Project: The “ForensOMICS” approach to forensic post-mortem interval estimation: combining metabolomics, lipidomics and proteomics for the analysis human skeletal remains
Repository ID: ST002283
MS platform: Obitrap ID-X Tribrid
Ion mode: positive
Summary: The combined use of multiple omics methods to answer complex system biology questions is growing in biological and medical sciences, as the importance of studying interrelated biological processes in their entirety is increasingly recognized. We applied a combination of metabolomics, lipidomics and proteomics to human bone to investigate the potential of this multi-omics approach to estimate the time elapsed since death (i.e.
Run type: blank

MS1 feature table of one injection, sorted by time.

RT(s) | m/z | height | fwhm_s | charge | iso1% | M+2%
568 | 509.699 | 3.2e5 | 3 | - | - | -
569 | 641.778 | 2.1e5 | 6 | - | - | -
569 | 504.368 | 2.2e5 | 6 | 3 | 88 | -
569 | 514.376 | 2.1e5 | 9 | - | - | -
569 | 580.931 | 1.9e5 | 5 | - | - | -
569 | 612.427 | 3.4e5 | 8 | - | - | -
569 | 1070.328 | 1.9e5 | 3 | 1 | 102 | 87
569 | 621.394 | 1.7e5 | 4 | - | - | -
572 | 578.747 | 2.2e5 | 1 | - | - | -
574 | 583.745 | 2.7e5 | 3 | - | - | -
574 | 661.488 | 1.9e5 | 7 | - | - | -
574 | 931.635 | 1.8e5 | 3 | 2 | 77 | -
575 | 470.351 | 4.3e5 | 1 | - | - | -
576 | 519.712 | 2.8e5 | 2 | - | - | -
576 | 666.467 | 2.3e5 | 1 | - | - | -
576 | 866.098 | 4.9e5 | 1 | - | - | -
576 | 597.751 | 4.2e5 | 2 | - | - | -
576 | 575.413 | 2.9e5 | 1 | - | - | -
576 | 707.491 | 1.8e5 | 3 | - | - | -
576 | 990.179 | 1.7e5 | 5 | - | - | -
578 | 656.788 | 1.8e5 | 3 | - | - | -
578 | 504.368 | 2.1e5 | 1 | - | - | -
579 | 1192.370 | 3.5e5 | 4 | - | - | -
579 | 945.651 | 3.1e5 | 3 | - | - | -
579 | 443.337 | 2.7e5 | 2 | - | - | -
579 | 642.112 | 2.2e5 | 2 | - | - | -
579 | 531.387 | 2.2e5 | 2 | - | - | -
579 | 473.345 | 1.8e5 | 6 | - | - | -
579 | 772.274 | 2.6e5 | 4 | - | - | -
579 | 773.274 | 2.1e5 | 3 | - | - | -
579 | 774.273 | 1.8e5 | 3 | 1 | 58 | -
579 | 1219.402 | 1.8e5 | 3 | - | - | -
580 | 1191.372 | 5.2e5 | 4 | - | - | -
580 | 1193.370 | 2.1e5 | 3 | - | - | -
580 | 1217.403 | 2.5e5 | 3 | 1 | 78 | -
580 | 1216.402 | 2.0e5 | 3 | - | - | -
581 | 613.096 | 1.8e5 | 7 | - | - | -
582 | 680.807 | 2.2e5 | 11 | 3 | 78 | -
583 | 612.427 | 3.2e5 | 3 | - | - | -
583 | 487.361 | 2.9e5 | 4 | - | - | -
583 | 598.489 | 2.7e5 | 4 | - | - | -
583 | 848.631 | 2.1e5 | 5 | - | - | -
583 | 946.655 | 1.9e5 | 1 | - | - | -
583 | 657.534 | 1.7e5 | 3 | - | - | -
583 | 525.043 | 1.7e5 | 3 | - | - | -
583 | 656.788 | 1.7e5 | 3 | - | - | -
583 | 575.413 | 2.1e5 | 2 | - | - | -
583 | 642.515 | 2.1e5 | 1 | - | - | -
584 | 627.436 | 3.6e5 | 1 | - | - | -
585 | 1208.309 | 2.5e5 | 6 | - | - | -
585 | 513.843 | 4.8e5 | 1 | - | - | -
585 | 1234.342 | 1.9e5 | 5 | - | - | -
586 | 1204.313 | 4.3e5 | 6 | - | - | -
586 | 923.637 | 3.9e5 | 3 | - | - | -
586 | 1207.312 | 3.6e5 | 6 | - | - | -
586 | 576.535 | 3.4e5 | 3 | - | - | -
586 | 572.933 | 3.0e5 | 3 | - | - | -
586 | 480.426 | 3.0e5 | 2 | - | - | -
586 | 950.285 | 2.6e5 | 1 | 1 | 50 | -
586 | 789.613 | 2.3e5 | 3 | - | - | -
587 | 598.086 | 3.3e5 | 3 | - | - | -
587 | 1009.743 | 2.6e5 | 2 | - | - | -
587 | 821.604 | 1.8e5 | 3 | - | - | -
588 | 1038.776 | 1.8e5 | 1 | - | - | -
588 | 909.622 | 2.2e5 | 1 | - | - | -
590 | 880.615 | 4.5e5 | 1 | - | - | -
590 | 656.531 | 2.3e5 | 3 | - | - | -
590 | 888.111 | 3.3e5 | 2 | - | - | -
590 | 656.583 | 2.7e5 | 4 | 1 | 41 | -
590 | 735.023 | 2.5e5 | 3 | - | - | -
590 | 448.840 | 2.2e5 | 3 | - | - | -
590 | 1145.347 | 2.2e5 | 3 | 1 | 66 | -
590 | 429.319 | 1.9e5 | 1 | - | - | -
590 | 583.410 | 4.3e5 | 3 | - | - | -
590 | 837.090 | 2.6e5 | 4 | - | - | -
590 | 1185.847 | 2.0e5 | 3 | - | - | -
590 | 461.364 | 1.8e5 | 2 | - | - | -
591 | 531.387 | 1.7e5 | 6 | - | - | -
591 | 934.288 | 2.2e5 | 4 | 1 | 81 | 91
592 | 514.393 | 2.0e5 | 9 | - | - | -
593 | 549.062 | 4.2e5 | 1 | - | - | -
593 | 760.578 | 3.4e5 | 1 | - | - | -
593 | 864.624 | 2.5e5 | 1 | - | - | -
593 | 453.362 | 2.0e5 | 19 | - | - | -
593 | 888.613 | 2.0e5 | 8 | - | - | -
593 | 950.726 | 1.9e5 | 9 | - | - | -
593 | 745.587 | 1.8e5 | 11 | - | - | -
593 | 749.539 | 1.7e5 | 4 | - | - | -
594 | 554.463 | 4.4e5 | 1 | - | - | -
594 | 549.507 | 2.9e5 | 1 | - | - | -
594 | 903.130 | 2.0e5 | 3 | - | - | -
595 | 514.376 | 1.8e5 | 5 | - | - | -
595 | 902.627 | 3.9e5 | 1 | - | - | -
595 | 593.088 | 3.9e5 | 2 | - | - | -
595 | 1038.778 | 2.0e5 | 5 | - | - | -
595 | 492.866 | 1.9e5 | 6 | - | - | -
595 | 966.693 | 1.8e5 | 3 | - | - | -
595 | 525.043 | 1.8e5 | 5 | - | - | -
595 | 577.414 | 1.7e5 | 4 | - | - | -
595 | 443.337 | 2.4e5 | 6 | - | - | -
